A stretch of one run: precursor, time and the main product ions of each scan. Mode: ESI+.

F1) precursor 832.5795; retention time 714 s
832.5827 (550)
830.7010 (43)
830.5637 (275)
829.5643 (65)
828.5597 (130)
808.0356 (28)
786.5042 (28)
774.5016 (55)
774.4454 (24)
773.5734 (28)
773.5079 (162)
772.5070 (57)
771.5031 (58)
652.5388 (34)
651.5361 (51)
650.5120 (109)
649.5121 (169)
648.5106 (37)
647.4932 (96)
628.5208 (27)
627.5541 (36)
551.5081 (32)
441.2978 (68)
411.4636 (38)
404.3824 (30)
386.2909 (29)
341.3024 (32)
283.9861 (37)
267.2682 (31)
185.0788 (40)
184.0745 (999)
184.0266 (25)
147.9801 (30)
147.1217 (27)
146.9840 (231)
117.0899 (26)

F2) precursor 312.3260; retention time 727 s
312.3262 (999)
310.3127 (92)
310.2420 (69)
283.1642 (66)
271.2623 (92)
270.2787 (76)
270.1656 (73)
269.3003 (49)
250.1416 (73)
248.2470 (66)
240.1357 (73)
222.8352 (69)
197.1434 (92)
184.0329 (66)
157.1020 (53)

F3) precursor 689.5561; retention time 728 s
689.5594 (375)
687.4948 (66)
686.7959 (36)
686.5101 (39)
686.4373 (47)
685.6544 (28)
551.5048 (55)
548.4720 (47)
547.4786 (121)
547.4340 (28)
466.4657 (23)
441.2936 (39)
404.8090 (20)
343.0867 (20)
318.0217 (23)
263.2384 (35)
250.2537 (36)
204.0772 (27)
193.1618 (28)
185.0738 (72)
185.0564 (31)
184.0736 (999)
181.0253 (20)
145.0820 (23)
124.9980 (44)
111.1155 (23)
104.1054 (41)
87.0427 (32)
86.0989 (40)

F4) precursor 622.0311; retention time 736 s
622.0283 (999)
620.4396 (36)
620.3680 (78)
619.3655 (328)
619.2247 (36)
618.8395 (29)
610.3129 (34)
608.4773 (31)
589.3653 (37)
574.3884 (29)
541.0053 (31)
540.0076 (94)
475.9880 (30)
455.9943 (36)
415.9753 (43)
393.9689 (49)
378.2014 (30)
373.9582 (33)
354.9403 (29)
349.9659 (43)
333.9440 (29)
327.9745 (37)
312.9480 (34)
311.9957 (36)
289.9562 (29)
284.1288 (30)
267.9476 (51)
246.9239 (35)
243.9467 (56)
241.9488 (28)
230.9249 (45)
227.9245 (27)
201.1487 (29)
194.0003 (42)
118.0986 (42)
95.0869 (33)

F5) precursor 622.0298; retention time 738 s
622.0319 (999)
620.3662 (69)
619.4280 (81)
619.3695 (175)
618.3842 (28)
618.2903 (28)
602.5194 (28)
601.5017 (28)
579.3666 (42)
578.9797 (28)
577.9904 (28)
573.3661 (33)
558.0173 (45)
540.0102 (80)
537.3969 (34)
477.9850 (45)
415.9760 (34)
414.9924 (27)
374.9731 (26)
352.0194 (32)
351.9519 (43)
335.3376 (28)
331.9587 (64)
308.9323 (26)
288.9249 (28)
287.9485 (77)
265.9325 (39)
247.9392 (26)
245.9348 (51)
244.9156 (27)
227.0237 (48)
202.0878 (35)
190.1608 (37)
184.0723 (33)
165.9431 (28)
118.9125 (50)

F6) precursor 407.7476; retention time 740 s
405.3608 (252)
405.1763 (359)
399.7664 (291)
396.7605 (446)
379.7128 (320)
371.7292 (407)
367.1918 (271)
342.1757 (281)
340.1646 (359)
339.1742 (534)
338.1757 (349)
337.1726 (999)
334.2319 (301)
330.0409 (281)
264.2715 (271)
234.9765 (252)
201.0005 (437)
199.0177 (398)
191.0383 (301)
191.0025 (689)
189.0367 (340)
189.0016 (562)
184.0738 (359)
167.0115 (291)
164.9985 (301)
164.0245 (281)
163.0165 (427)
157.0966 (262)
157.0168 (543)
146.9801 (242)
135.1152 (271)
129.9880 (378)
124.9993 (330)
112.0540 (262)
111.1187 (320)
86.0969 (679)

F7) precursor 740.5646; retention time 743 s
740.5661 (999)
738.5048 (68)
738.3935 (16)
737.6173 (22)
737.5013 (36)
736.5705 (23)
605.5571 (75)
605.5005 (16)
604.5418 (64)
603.5356 (354)
601.5168 (23)
600.4954 (17)
599.4994 (17)
598.4940 (61)
597.4855 (142)
480.3228 (15)
337.2776 (18)
328.2646 (17)
313.2733 (35)
308.3114 (15)
306.2791 (43)
264.1753 (19)
263.2385 (27)
247.2427 (16)
201.1424 (14)
190.2200 (14)
187.1276 (14)
186.0764 (27)
185.0739 (49)
184.0734 (136)
179.1642 (16)
157.1181 (15)
135.1178 (20)
131.0887 (23)
123.1214 (22)
81.0649 (17)

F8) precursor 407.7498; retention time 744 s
405.1772 (333)
399.1973 (341)
398.3481 (278)
397.7533 (230)
397.2641 (626)
388.2638 (222)
388.2229 (309)
364.3189 (254)
356.2181 (270)
337.1631 (619)
337.0944 (270)
333.0987 (206)
290.1320 (389)
280.1967 (270)
276.1053 (246)
258.0030 (254)
252.9329 (254)
239.0451 (254)
225.0944 (301)
219.0725 (206)
199.0190 (222)
191.2125 (285)
190.9796 (206)
189.0080 (634)
184.0724 (999)
183.0353 (349)
182.0494 (206)
181.0508 (238)
174.9879 (491)
170.9785 (206)
161.0072 (278)
156.1360 (214)
142.9935 (198)
134.9483 (317)
124.9956 (238)
86.0974 (222)

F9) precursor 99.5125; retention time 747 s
97.0089 (999)
96.0094 (285)
92.8938 (377)
88.0071 (469)

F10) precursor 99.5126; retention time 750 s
99.5134 (999)
97.5087 (326)
97.0096 (483)
89.6055 (359)
88.0042 (932)

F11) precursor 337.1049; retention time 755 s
337.1075 (999)
335.2623 (78)
335.2240 (168)
335.1613 (76)
332.7255 (76)
323.7279 (81)
312.1420 (53)
279.0962 (48)
276.0875 (67)
274.1627 (56)
250.2543 (76)
241.0481 (95)
233.8752 (45)
223.1015 (50)
213.0419 (50)

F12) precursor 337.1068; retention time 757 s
337.1056 (999)
335.3635 (75)
335.2157 (69)
335.1253 (62)
332.7418 (65)
330.9872 (108)
326.9098 (72)
323.7327 (88)
321.2967 (88)
311.8146 (46)
282.2769 (72)
266.8587 (108)
246.0502 (59)
223.0391 (75)
221.1443 (138)
214.0753 (49)
205.2223 (98)
193.9768 (43)
191.0078 (111)
175.0013 (65)
157.8890 (59)
111.0812 (98)

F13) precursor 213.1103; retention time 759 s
213.1101 (999)
197.1880 (99)
197.1135 (47)
174.9915 (82)
174.0818 (103)
153.1662 (69)
130.0884 (155)

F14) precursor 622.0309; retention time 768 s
622.0306 (999)
620.4487 (70)
620.3635 (166)
619.5392 (61)
619.3641 (483)
618.5901 (113)
618.5317 (67)
618.3366 (52)
558.0159 (58)
541.0186 (47)
539.9926 (72)
537.3035 (35)
515.3226 (38)
477.9906 (91)
475.9967 (41)
469.3235 (37)
453.3161 (35)
443.2538 (37)
393.9722 (52)
330.9615 (37)
329.9544 (35)
311.9465 (37)
274.9359 (38)
271.9357 (34)
267.9375 (49)
265.9440 (62)
247.9250 (49)
243.9404 (35)
229.9266 (35)
212.9213 (34)
210.9210 (34)
180.1024 (56)
162.9880 (38)
118.0787 (34)
85.1054 (43)
83.0883 (41)

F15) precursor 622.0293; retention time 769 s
622.0284 (999)
620.3805 (176)
619.4412 (31)
619.3643 (345)
619.2714 (30)
618.5976 (41)
618.2388 (32)
574.3555 (40)
540.0067 (62)
519.2834 (29)
500.3171 (29)
475.9952 (76)
455.9936 (33)
393.9654 (89)
377.2612 (32)
357.1945 (32)
353.9626 (35)
331.9515 (36)
309.9582 (62)
304.1891 (29)
289.9433 (37)
287.9400 (27)
286.9377 (35)
285.9521 (37)
273.1913 (38)
272.9954 (28)
271.2544 (41)
250.9892 (28)
248.9781 (35)
247.9677 (28)
244.9234 (58)
227.9195 (29)
206.9766 (27)
183.9514 (32)
135.9737 (36)
123.0397 (31)

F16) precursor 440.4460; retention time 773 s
440.4511 (999)
422.4483 (39)
397.9721 (35)
357.1916 (59)
349.1778 (34)
341.3305 (31)
337.1556 (39)
318.1595 (25)
311.1103 (28)
292.1356 (24)
272.2994 (41)
265.1606 (32)
255.0459 (29)
254.9872 (24)
245.2685 (124)
244.2655 (443)
241.2151 (105)
240.2302 (61)
239.9567 (27)
233.9667 (27)
233.0697 (31)
229.9459 (25)
227.2642 (48)
227.0377 (31)
226.2581 (140)
183.2029 (34)
182.9730 (34)
176.9873 (28)
163.0153 (37)
157.1071 (28)
140.9872 (39)
111.1193 (26)
99.1206 (28)
95.0821 (28)
87.0427 (54)
85.0982 (29)

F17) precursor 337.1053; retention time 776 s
337.1070 (999)
335.2958 (141)
335.2206 (146)
322.2872 (76)
320.2166 (161)
305.7126 (126)
282.0852 (106)
277.1765 (81)
270.9799 (131)
264.2713 (121)
242.8907 (116)
231.1425 (111)
223.8998 (161)
218.9169 (187)
191.1476 (121)
189.0165 (121)
178.1230 (136)
174.9936 (126)
169.0435 (106)
154.1636 (101)
85.0635 (126)

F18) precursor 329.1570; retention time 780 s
329.1556 (999)
327.3768 (109)
327.1538 (64)
326.3661 (101)
325.8420 (71)
305.1878 (86)
304.9217 (229)
293.2182 (109)
287.9145 (75)
287.3262 (124)
286.9206 (113)
283.9118 (71)
282.0113 (64)
281.8983 (285)
281.1198 (68)
280.9721 (71)
280.9156 (124)
274.9709 (113)
264.8907 (64)
263.8871 (417)
262.8945 (120)
259.8850 (83)
253.9107 (56)
246.2292 (79)
245.8798 (109)
244.8819 (64)
237.8981 (71)
236.8987 (56)
235.8940 (176)
234.9048 (101)
228.8950 (101)
222.8676 (68)
204.9940 (68)
202.8589 (71)
162.9124 (173)
158.9667 (83)

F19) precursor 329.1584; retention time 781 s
329.1583 (999)
327.2861 (157)
327.2339 (114)
324.9267 (90)
309.2067 (63)
305.9185 (79)
304.9796 (75)
304.1277 (87)
295.6935 (130)
288.8065 (106)
286.8950 (71)
286.3037 (110)
284.8100 (94)
283.8312 (90)
283.1582 (71)
282.9077 (110)
281.8982 (110)
281.8725 (134)
281.1164 (122)
280.9016 (177)
279.8733 (75)
264.8857 (71)
263.8889 (425)
258.8890 (142)
253.9070 (165)
247.1602 (138)
245.8736 (67)
235.8969 (67)
234.9011 (102)
232.8513 (75)
230.8920 (193)
218.8885 (83)
194.9769 (87)
176.9931 (79)
174.9582 (106)
116.9716 (142)

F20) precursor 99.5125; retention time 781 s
97.0097 (999)
93.8599 (714)
88.0047 (963)

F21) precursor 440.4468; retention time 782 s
440.4496 (999)
438.4214 (100)
438.2422 (52)
438.2040 (48)
422.0093 (39)
421.9699 (52)
421.3194 (46)
401.1785 (42)
370.9902 (46)
368.9827 (48)
333.2908 (35)
327.2185 (83)
307.0815 (39)
306.1794 (39)
299.1446 (50)
272.9833 (48)
272.3027 (56)
245.2668 (160)
244.2645 (733)
244.2389 (266)
243.9446 (46)
241.2246 (62)
239.1315 (35)
228.9490 (37)
227.2562 (85)
226.2511 (361)
211.0795 (56)
203.1258 (40)
190.9066 (42)
189.0038 (60)
185.0252 (42)
162.9082 (40)
136.9898 (44)
115.9542 (37)
107.9669 (40)
82.9457 (56)

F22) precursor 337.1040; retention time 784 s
337.1059 (999)
335.3394 (70)
335.2253 (190)
335.1603 (77)
300.8126 (51)
288.8802 (80)
284.7000 (117)
282.9637 (99)
215.1669 (102)
195.1008 (139)
190.8917 (55)
185.0033 (95)
157.1209 (62)
143.0808 (84)

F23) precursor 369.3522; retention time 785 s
369.3548 (999)
351.2334 (83)
346.7545 (72)
336.2544 (52)
335.7441 (44)
333.6706 (46)
328.2182 (48)
324.7263 (52)
280.2717 (44)
277.2225 (46)
257.2340 (56)
247.1154 (46)
233.2268 (89)
222.0414 (63)
217.1977 (83)
216.9247 (46)
215.1829 (126)
214.0588 (61)
201.1607 (93)
187.1486 (50)
180.1782 (52)
162.1380 (67)
161.1282 (85)
153.0422 (43)
149.1316 (89)
147.1138 (76)
145.1019 (145)
136.1194 (63)
135.1145 (132)
125.1317 (102)
123.1170 (63)
121.1058 (104)
113.9598 (57)
109.1008 (41)
95.0829 (44)
80.9506 (61)

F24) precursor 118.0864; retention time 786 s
118.0862 (999)
94.9435 (34)

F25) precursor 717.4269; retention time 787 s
717.4226 (639)
715.5060 (62)
713.4762 (39)
674.1760 (42)
648.4385 (41)
578.5054 (35)
577.4991 (98)
576.4851 (143)
517.6734 (43)
498.2864 (211)
498.1841 (30)
497.5129 (30)
497.2797 (999)
471.0040 (40)
441.2167 (91)
386.1439 (37)
369.3461 (30)
353.2365 (32)
345.2298 (36)
326.9992 (41)
284.6981 (31)
282.2867 (34)
265.1449 (30)
229.9950 (39)
221.1584 (60)
194.1571 (58)
193.1521 (30)
190.8788 (34)
184.0647 (60)
176.9948 (35)
151.1098 (35)
122.1013 (30)
117.0938 (29)
115.0745 (34)
87.0434 (97)
75.0424 (29)

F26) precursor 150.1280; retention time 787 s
150.1295 (999)
137.1029 (51)
136.1073 (94)
133.0325 (72)

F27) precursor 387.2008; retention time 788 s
387.2003 (999)
385.2636 (376)
367.2667 (73)
363.8202 (63)
342.1840 (53)
341.1963 (73)
340.7849 (66)
339.3381 (92)
317.2540 (86)
311.1843 (36)
252.9096 (66)
233.0951 (69)
227.0125 (76)
218.9156 (79)
217.0772 (82)
199.9966 (63)
190.9052 (92)
184.8923 (66)
117.9624 (89)
90.9752 (66)

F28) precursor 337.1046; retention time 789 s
337.1047 (999)
335.2203 (156)
335.1487 (46)
329.9940 (60)
319.2718 (166)
319.2036 (66)
317.0055 (46)
289.2640 (60)
284.9812 (90)
190.9655 (53)
190.8854 (106)
177.0887 (80)
175.1349 (83)
151.0032 (70)
149.1336 (46)
135.9598 (116)
107.9672 (63)
84.0878 (73)
82.9455 (80)

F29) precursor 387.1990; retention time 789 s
387.2009 (999)
385.2554 (433)
381.9639 (31)
369.7825 (59)
362.9861 (65)
350.2679 (62)
342.1564 (65)
341.1936 (105)
304.9832 (59)
283.1276 (68)
277.1051 (68)
275.9256 (59)
261.8902 (96)
260.8521 (54)
258.8242 (74)
248.8999 (59)
234.0767 (62)
233.8227 (45)
205.0024 (48)
190.9736 (37)
189.0458 (74)
155.8857 (48)
118.9648 (57)

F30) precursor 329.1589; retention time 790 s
329.1588 (999)
327.3601 (64)
327.2190 (55)
324.1303 (77)
295.2567 (77)
290.0531 (64)
287.3208 (77)
286.9051 (98)
285.9075 (52)
284.8135 (61)
284.1532 (61)
283.9055 (49)
283.1496 (116)
281.9052 (162)
269.2173 (55)
265.0240 (49)
263.9072 (83)
262.8990 (52)
261.8903 (49)
258.8842 (64)
254.1768 (74)
253.9130 (193)
246.8872 (95)
240.8765 (126)
235.8951 (58)
234.8984 (101)
231.9347 (55)
217.8837 (52)
213.8832 (61)
212.8835 (58)
201.1479 (55)
183.0802 (58)
180.9133 (61)
162.9014 (70)
138.9939 (95)
133.9724 (89)

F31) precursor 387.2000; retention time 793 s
387.1998 (999)
385.3611 (70)
385.2893 (182)
385.2492 (260)
385.2107 (68)
385.1731 (47)
385.0883 (41)
380.0022 (61)
367.8191 (31)
347.1917 (27)
342.7827 (49)
342.1998 (72)
341.1912 (174)
341.1497 (43)
326.0835 (51)
317.1288 (35)
303.2705 (61)
226.0923 (39)
218.9274 (68)
185.1730 (55)
184.8888 (51)
152.1617 (27)
151.0689 (61)

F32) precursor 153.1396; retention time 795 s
153.1370 (999)
141.9589 (63)
133.9293 (74)
127.9199 (74)
125.0939 (130)
124.0839 (116)
120.9668 (88)

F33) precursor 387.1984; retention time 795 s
387.1999 (999)
385.2926 (137)
385.2549 (344)
385.1679 (71)
367.2224 (42)
346.2099 (90)
342.1867 (48)
341.1965 (164)
340.3555 (50)
339.3566 (92)
328.8278 (40)
321.0053 (48)
319.9038 (48)
297.2315 (42)
257.1398 (63)
220.8675 (55)
90.9787 (66)
80.9476 (58)

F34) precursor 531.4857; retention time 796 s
531.4842 (999)
529.4449 (22)
529.3751 (15)
529.3467 (13)
511.2920 (14)
496.0263 (13)
489.7726 (17)
488.2258 (17)
487.8494 (16)
475.0213 (20)
460.4346 (15)
457.2798 (12)
428.8990 (24)
426.7888 (26)
410.0688 (17)
389.7388 (15)
385.2215 (32)
365.1685 (14)
362.9530 (14)
343.8287 (17)
328.8231 (13)
318.7858 (20)
288.8060 (13)
285.8424 (12)
285.0112 (14)
280.8365 (15)
278.1796 (16)
261.3015 (19)
253.1012 (22)
204.0288 (12)
158.9458 (18)
158.0444 (17)
156.9634 (20)
140.0568 (20)
119.9564 (15)
80.9475 (13)

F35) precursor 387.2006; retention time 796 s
387.2007 (999)
385.2982 (187)
385.2574 (471)
385.2149 (49)
385.1654 (42)
346.7821 (54)
344.9603 (64)
341.2022 (47)
339.3368 (110)
334.8202 (32)
300.8963 (32)
269.9240 (47)
237.1075 (54)
153.9803 (37)
124.9707 (54)
123.0407 (64)
119.0178 (69)
117.9573 (47)
93.0759 (91)

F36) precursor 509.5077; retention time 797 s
509.5077 (999)
507.3678 (44)
507.3267 (55)
507.2067 (49)
506.2938 (164)
483.8250 (49)
469.9379 (66)
443.9990 (44)
424.8717 (53)
420.8080 (60)
384.9880 (86)
343.2254 (57)
311.3084 (40)
311.1490 (46)
310.3145 (82)
299.3018 (168)
283.2902 (99)
282.2808 (933)
281.2918 (110)
272.2857 (42)
271.2762 (320)
255.2522 (124)
254.2482 (754)
253.2617 (115)
244.1382 (40)
243.2399 (137)
242.2596 (42)
226.2169 (44)
226.1899 (62)
225.2346 (53)
210.1199 (42)
190.8997 (49)
142.9426 (97)
99.1164 (71)
96.0886 (55)
89.0613 (57)

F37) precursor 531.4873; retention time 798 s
531.4868 (999)
529.3163 (15)
497.5725 (15)
489.8065 (12)
467.2406 (25)
464.0402 (20)
438.4835 (44)
432.7132 (14)
426.7786 (17)
382.9944 (13)
379.8029 (34)
376.7360 (15)
363.0248 (15)
360.8322 (19)
354.3766 (13)
324.2032 (26)
318.9938 (18)
309.8659 (16)
302.9696 (19)
285.0681 (16)
284.2854 (41)
231.0769 (13)
225.0449 (16)
214.1026 (20)
205.0593 (13)
193.0855 (18)
192.8722 (20)
190.9002 (15)
164.0133 (15)
157.1133 (22)
150.9095 (17)
82.9438 (16)

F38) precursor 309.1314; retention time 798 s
309.1325 (999)
287.0096 (69)
272.9567 (130)
269.2896 (106)
266.2810 (97)
239.1133 (130)
148.0832 (93)
107.0848 (110)
90.9755 (85)
80.9471 (183)

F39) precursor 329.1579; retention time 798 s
329.1583 (999)
327.2484 (63)
304.6939 (68)
298.6815 (59)
286.9048 (87)
286.8793 (49)
284.1660 (82)
283.8965 (56)
283.1538 (91)
282.8205 (44)
281.9819 (63)
281.9041 (98)
281.8394 (54)
279.9157 (56)
265.8851 (49)
263.8911 (349)
263.1283 (75)
260.0870 (65)
246.8848 (65)
243.1390 (70)
240.8754 (61)
238.9943 (59)
233.8904 (56)
232.8677 (49)
216.9299 (63)
208.9143 (42)
194.8734 (49)
190.0943 (70)
186.0393 (42)
162.9967 (42)
162.9095 (54)
161.0371 (42)
158.9635 (44)
158.9370 (82)
140.9583 (68)
115.9637 (51)

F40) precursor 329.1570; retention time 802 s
329.1586 (999)
327.1396 (121)
308.0917 (102)
304.9115 (153)
304.8865 (102)
286.9144 (237)
286.2792 (84)
284.1576 (102)
282.9146 (116)
263.8900 (646)
262.8945 (79)
258.8851 (209)
257.8840 (102)
253.9102 (74)
252.9199 (121)
251.9199 (88)
245.8789 (93)
241.1952 (93)
240.8702 (93)
239.9172 (223)
235.8996 (93)
235.1685 (65)
234.9002 (93)
233.9301 (116)
231.8954 (84)
229.0919 (79)
226.1334 (88)
217.8822 (116)
216.8937 (88)
212.8753 (84)
190.9043 (181)
171.0145 (144)
133.9772 (65)
118.9688 (93)
118.0981 (121)
90.9765 (139)

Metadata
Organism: Mus musculus
Mass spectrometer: Bruker impact HD (Q-TOF)
Sample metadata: material: maternal small intestine; time: embryonic day 17.5
Study: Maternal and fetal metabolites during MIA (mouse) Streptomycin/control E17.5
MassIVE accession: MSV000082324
